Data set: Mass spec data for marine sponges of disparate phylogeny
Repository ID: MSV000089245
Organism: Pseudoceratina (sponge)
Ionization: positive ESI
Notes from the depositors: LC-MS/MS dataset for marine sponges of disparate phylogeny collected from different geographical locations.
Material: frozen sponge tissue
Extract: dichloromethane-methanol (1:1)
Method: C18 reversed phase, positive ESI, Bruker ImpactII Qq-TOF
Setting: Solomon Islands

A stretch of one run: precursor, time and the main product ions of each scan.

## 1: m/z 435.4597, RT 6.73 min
very strong	110.071
strong	294.878, 292.880
medium	435.459, 296.876, 127.098, 98.071
weak	419.947, 418.948, 417.949, 332.858, 306.879, 295.883, 291.855, 111.074

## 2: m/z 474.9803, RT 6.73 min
very strong	474.980, 124.087
strong	141.113, 110.071
medium	472.982, 96.056
weak	278.883, 167.092, 151.098, 125.089, 122.071, 97.063

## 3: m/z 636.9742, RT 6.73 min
very strong	636.973
strong	634.976
medium	86.097
weak	422.938, 420.938, 408.995, 382.998, 380.999, 379.002, 318.915, 301.038, 299.039, 294.879, 292.881, 284.010, 282.012, 272.047, 270.049, 237.998, 226.989, 224.991, 200.973, 198.975, 120.056, 110.072

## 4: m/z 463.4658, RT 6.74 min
very strong	110.071
strong	461.963, 460.964
medium	461.465, 127.097, 98.071
weak	460.466, 458.966, 452.958, 451.959, 124.087, 111.074, 109.063, 97.064

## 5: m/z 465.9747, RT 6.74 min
very strong	110.071
strong	124.087
medium	465.974, 462.964, 458.966, 141.113, 127.098, 98.071
weak	463.465, 460.965, 459.966, 457.967, 278.884, 153.077, 122.071, 111.074, 109.063, 97.063, 96.056

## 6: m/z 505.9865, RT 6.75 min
very strong	505.985, 124.087
strong	503.987, 167.092, 141.113
medium	294.878, 110.071, 96.056
weak	296.877, 292.881, 194.103, 125.089, 97.063

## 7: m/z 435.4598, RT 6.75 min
very strong	110.071
strong	294.878
medium	435.458, 296.876, 292.880, 98.071
weak	419.947, 418.947, 417.948, 332.858, 306.878, 295.882, 291.855, 127.097, 111.074

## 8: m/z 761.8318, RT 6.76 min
very strong	422.936, 376.931
strong	761.829, 759.831, 449.947, 424.935, 420.938, 378.929, 374.933, 294.878, 278.883
medium	451.945, 447.949, 423.940, 377.934, 350.951, 332.857, 296.876, 293.893, 292.880, 280.881, 276.885, 102.055, 84.044
weak	421.944, 389.916, 242.971, 240.973

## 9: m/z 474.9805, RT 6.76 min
very strong	474.979, 124.087
strong	141.113, 110.071
medium	472.981, 96.055
weak	278.883, 167.093, 151.097, 125.089, 122.071, 97.063

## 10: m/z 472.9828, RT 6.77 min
very strong	124.087
strong	141.113, 110.071
medium	472.981, 470.986, 470.476, 469.975, 278.883
weak	460.966, 280.882, 276.886, 167.092, 153.077, 151.097, 125.089, 122.071, 111.075, 98.071, 97.063, 96.056

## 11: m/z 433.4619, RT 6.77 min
very strong	110.071
strong	294.878, 292.880
medium	296.876, 98.071
weak	418.947, 417.948, 332.858, 306.878, 295.882, 291.854, 127.098, 111.074

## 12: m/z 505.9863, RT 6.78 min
very strong	505.986, 124.087
strong	503.987, 167.093
medium	294.879, 141.113, 110.071, 96.056
weak	296.877, 292.881, 194.104, 125.090, 97.063

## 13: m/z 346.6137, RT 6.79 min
very strong	212.201
medium	213.204, 210.185
weak	338.100, 155.143, 98.060, 95.085, 72.080

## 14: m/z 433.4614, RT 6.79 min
very strong	110.071
strong	294.879, 292.881
medium	296.877, 98.071
weak	433.462, 418.948, 417.949, 332.858, 306.878, 295.882, 291.856, 127.098, 111.074

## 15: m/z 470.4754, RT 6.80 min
very strong	468.972, 467.973, 110.071
strong	468.474, 124.087
medium	467.475, 458.967, 153.077, 141.113, 127.098, 98.071, 97.063
weak	470.476, 462.964, 460.966, 459.966, 280.882, 278.884, 151.098, 125.089, 122.071, 111.075, 109.064, 96.056

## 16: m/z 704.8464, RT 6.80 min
very strong	704.846, 702.847
strong	409.942
medium	411.941, 407.944, 391.932, 354.966, 352.968, 350.971, 334.874, 224.201
weak	410.947, 408.948, 393.930, 389.932, 336.873, 332.876, 324.890, 306.879, 278.884, 255.956, 253.956, 245.970, 243.973, 225.205, 86.060

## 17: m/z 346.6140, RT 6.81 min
very strong	212.201
medium	213.204, 155.143
weak	210.186, 98.060, 95.086, 72.081

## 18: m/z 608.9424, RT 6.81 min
very strong	608.942
medium	606.944, 393.947, 391.950, 241.005, 239.007, 198.975
weak	395.946, 394.952, 392.952, 375.937, 318.879, 316.881, 292.899, 275.059, 273.059, 256.033, 229.977, 227.979, 216.002, 212.973, 210.976, 200.973, 199.979, 160.088, 110.072

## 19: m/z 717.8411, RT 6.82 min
very strong	717.841
strong	715.843, 378.947, 294.879
medium	405.958, 380.946, 376.949, 296.877, 292.881, 280.882, 278.884, 276.886
weak	714.849, 701.829, 699.830, 697.832, 407.956, 403.960, 379.951, 377.953, 352.969, 350.971, 295.882, 242.972, 240.973, 226.989, 224.991, 218.105

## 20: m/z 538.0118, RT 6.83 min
very strong	505.985, 140.082
strong	507.984, 503.987
medium	506.988, 473.959, 151.062, 125.082, 124.050, 122.071, 98.060
weak	508.987, 504.992, 475.959, 471.961, 294.879, 278.884, 141.085, 126.066, 125.059, 112.050, 110.071, 108.056, 96.055

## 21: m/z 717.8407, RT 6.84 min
very strong	717.840
strong	715.842, 378.947, 294.878
medium	405.958, 380.945, 376.949, 296.876, 292.880, 280.882, 278.883, 276.885
weak	714.848, 699.830, 407.956, 403.960, 379.950, 361.921, 352.968, 350.970, 318.915, 295.882, 242.971, 240.973, 226.989, 224.990, 218.104, 197.967

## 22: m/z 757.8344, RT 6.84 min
very strong	422.936, 420.938, 376.931, 374.933
strong	294.878, 292.880
medium	757.833, 424.935, 423.940, 421.941, 389.915, 387.917, 378.929, 375.936, 350.952, 348.954, 332.857, 330.859, 293.892, 291.896, 240.973, 212.978, 84.044
weak	377.934, 317.875, 296.876, 296.015, 276.884

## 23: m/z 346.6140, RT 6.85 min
very strong	212.200
medium	213.204
weak	210.184, 155.142, 98.060

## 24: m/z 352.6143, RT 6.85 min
very strong	224.200
medium	225.204, 112.076
weak	98.060, 83.085

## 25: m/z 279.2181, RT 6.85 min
very strong	110.071
strong	279.218
weak	111.074

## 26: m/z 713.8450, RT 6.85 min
very strong	713.843, 378.947, 376.949, 294.878, 292.880
strong	278.883, 276.886
medium	697.831, 405.958, 403.960, 380.945, 352.968, 350.970, 296.877, 240.973, 224.990
weak	379.950, 377.953, 359.923, 295.882, 293.884, 280.882, 267.960, 242.972, 237.999, 225.950, 218.104, 197.967

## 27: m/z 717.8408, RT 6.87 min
very strong	717.840
strong	715.842, 378.947, 294.878, 278.883
medium	405.958, 380.945, 376.949, 296.876, 292.880, 280.881, 276.886
weak	699.830, 407.956, 403.960, 379.950, 361.921, 352.967, 350.970, 295.882, 279.886, 242.971, 240.973, 226.988, 224.990, 218.105, 199.965, 197.967

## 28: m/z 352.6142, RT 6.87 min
very strong	224.201
medium	225.204, 212.201, 112.076
weak	112.112, 98.060, 83.086

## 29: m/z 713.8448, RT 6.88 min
very strong	713.844, 378.947, 376.949, 294.878, 292.881, 276.886
strong	278.884
medium	697.833, 405.958, 403.960, 380.945, 352.969, 350.970, 296.877, 280.882, 240.972, 224.990, 197.967
weak	379.950, 377.952, 361.921, 359.922, 295.882, 293.884, 267.961, 242.971, 218.105, 84.045

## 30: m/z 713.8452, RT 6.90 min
very strong	713.844, 378.947, 376.949, 294.878, 292.881, 278.883, 276.886
medium	697.831, 405.958, 403.961, 361.921, 359.923, 352.968, 350.970, 296.877, 240.973, 197.967, 84.044
weak	422.938, 420.939, 380.946, 377.953, 332.858, 330.860, 293.885, 280.882, 224.991, 199.965

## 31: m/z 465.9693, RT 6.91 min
very strong	110.071
strong	278.884, 124.086
medium	465.969, 458.963, 457.960, 456.960, 280.881, 276.886, 127.098, 122.071, 98.071
weak	462.962, 460.964, 459.966, 459.462, 458.463, 449.952, 448.954, 447.955, 294.878, 279.888, 153.077, 141.113, 111.074, 109.063, 97.063, 96.055

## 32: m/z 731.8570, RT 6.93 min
very strong	731.856
strong	729.858
medium	392.963, 366.984, 294.878, 292.881, 278.883, 72.081
weak	728.863, 435.969, 419.973, 394.961, 393.967, 390.965, 368.982, 364.984, 296.876, 280.882, 276.885, 240.973

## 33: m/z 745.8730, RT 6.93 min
very strong	745.871
strong	743.874
medium	406.979, 404.980, 382.997, 380.999, 378.998, 294.878, 86.097
weak	742.879, 741.876, 451.983, 449.985, 447.987, 433.990, 408.977, 407.982, 382.003, 368.059, 350.964, 296.877, 292.881, 278.884, 87.103

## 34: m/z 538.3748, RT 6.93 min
very strong	538.374
medium	520.364, 110.071
weak	521.366, 505.984, 368.984, 296.877, 294.879, 293.235, 292.881, 278.883, 153.077, 140.082, 122.071

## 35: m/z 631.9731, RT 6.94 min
very strong	110.071
strong	631.972
medium	629.973, 384.049, 382.051, 167.092, 124.087
weak	628.976, 391.949, 296.877, 294.879, 292.881, 278.884, 248.114, 127.098, 111.074, 98.071

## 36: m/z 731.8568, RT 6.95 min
very strong	731.855
strong	729.857, 294.878, 72.081
medium	394.961, 392.963, 390.965, 366.984, 296.877, 292.881, 278.884
weak	728.864, 435.969, 419.974, 393.966, 368.982, 367.988, 364.984, 295.883, 280.881, 276.886, 242.972, 240.973

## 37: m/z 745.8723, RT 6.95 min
very strong	745.872
strong	743.874
medium	406.978, 404.981, 382.998, 380.999, 378.998, 294.878, 86.096
weak	741.875, 451.983, 449.984, 447.987, 433.990, 408.977, 407.982, 382.003, 368.060, 350.965, 296.877, 292.880, 278.883

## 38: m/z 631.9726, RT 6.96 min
very strong	110.071
strong	631.972
medium	629.974, 384.049, 382.050, 167.092, 124.087
weak	628.976, 391.950, 296.877, 294.878, 292.881, 278.883, 111.074, 98.071

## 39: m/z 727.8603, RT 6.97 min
very strong	727.860
strong	392.963, 390.965, 366.984, 364.985, 294.878, 292.880, 278.883, 276.885, 72.081
medium	240.973
weak	435.968, 433.972, 419.976, 417.977, 394.961, 393.965, 391.968, 368.982, 367.987, 365.989, 362.971, 336.950, 334.952, 296.877, 280.882, 256.033, 224.990

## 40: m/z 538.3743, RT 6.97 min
very strong	538.374
strong	110.071
medium	520.364, 296.877, 294.878, 292.881, 153.077
weak	521.367, 385.125, 368.981, 368.018, 367.017, 278.883, 264.868, 111.075, 98.070

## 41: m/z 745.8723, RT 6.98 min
very strong	745.871
strong	743.872, 380.999
medium	408.976, 406.978, 404.981, 382.997, 378.998, 294.878, 86.096
weak	742.879, 741.875, 451.982, 449.984, 447.986, 433.990, 407.982, 382.002, 376.987, 370.059, 368.060, 352.963, 350.965, 296.877, 292.881, 278.884, 87.103

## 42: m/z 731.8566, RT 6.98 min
very strong	731.855
strong	729.857
medium	392.963, 390.965, 366.983, 296.876, 294.878, 292.881, 278.883, 72.081
weak	728.862, 435.969, 394.961, 393.966, 368.982, 364.984, 280.881, 276.886

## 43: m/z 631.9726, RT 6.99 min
very strong	110.071
strong	631.971
medium	629.973, 384.048, 382.051, 294.878, 167.093, 124.087
weak	628.974, 391.949, 296.877, 292.880, 248.113, 127.097, 111.074

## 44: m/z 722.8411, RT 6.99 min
very strong	719.838
strong	720.841, 296.876, 294.878, 280.881, 278.883
medium	424.935, 422.936, 380.945, 378.947, 363.918, 361.921, 334.855, 199.965, 84.044
weak	722.839, 391.913, 389.915, 354.966, 332.857, 321.872, 319.873, 297.879, 295.882, 281.884, 279.887, 242.971, 197.967

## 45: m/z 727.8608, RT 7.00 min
very strong	727.859
strong	392.961, 390.964, 366.983, 364.985, 294.878, 292.880, 278.883, 276.885, 72.081
medium	296.876
weak	435.969, 433.971, 419.975, 417.975, 394.960, 393.967, 391.967, 368.981, 362.971, 336.950, 334.953, 295.881, 293.885, 277.890, 242.970, 240.973, 224.990

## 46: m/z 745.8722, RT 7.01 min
very strong	745.872, 743.873
medium	408.977, 406.979, 404.981, 382.998, 380.999, 378.999, 294.879, 86.097
weak	742.878, 741.875, 451.983, 449.985, 447.987, 433.990, 407.982, 382.002, 350.965, 348.967, 296.877, 292.881, 278.884, 87.103

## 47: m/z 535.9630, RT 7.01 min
very strong	153.077, 110.071
strong	385.125, 367.017, 296.877, 294.879, 292.881, 264.868
medium	386.128, 368.016, 366.018, 266.866, 262.870, 84.045
weak	535.962, 349.903, 347.905, 295.883, 278.884, 240.972, 233.055, 206.045, 154.080, 127.097, 111.074, 109.063, 98.071, 97.064

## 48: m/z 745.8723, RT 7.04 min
very strong	745.873, 743.875
strong	406.979, 381.000
medium	449.985, 408.978, 404.981, 382.998, 378.999, 294.879, 86.097
weak	742.879, 741.876, 451.983, 447.987, 433.990, 407.983, 382.003, 350.966, 296.877, 292.881, 278.884, 87.103

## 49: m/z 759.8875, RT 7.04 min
very strong	759.889
strong	757.891
medium	464.001, 448.007, 422.938, 420.995, 420.940, 395.015, 376.933, 374.934, 364.981, 294.879, 292.881
weak	755.893, 465.999, 462.004, 424.936, 422.993, 418.998, 397.014, 393.009, 384.075, 382.076, 378.931, 366.980, 362.984, 293.893, 278.883

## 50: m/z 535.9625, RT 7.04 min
very strong	153.077, 110.071
strong	385.126, 367.018, 294.879, 292.881, 264.869
medium	368.017, 366.019, 296.877, 266.867, 262.871, 127.098, 98.071, 84.045
weak	535.961, 386.130, 347.905, 345.909, 295.882, 278.884, 240.973, 233.056, 206.045, 154.080, 111.075, 109.064, 97.064

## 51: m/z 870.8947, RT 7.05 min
very strong	110.071
medium	870.896, 868.899
weak	127.098, 111.074, 109.064
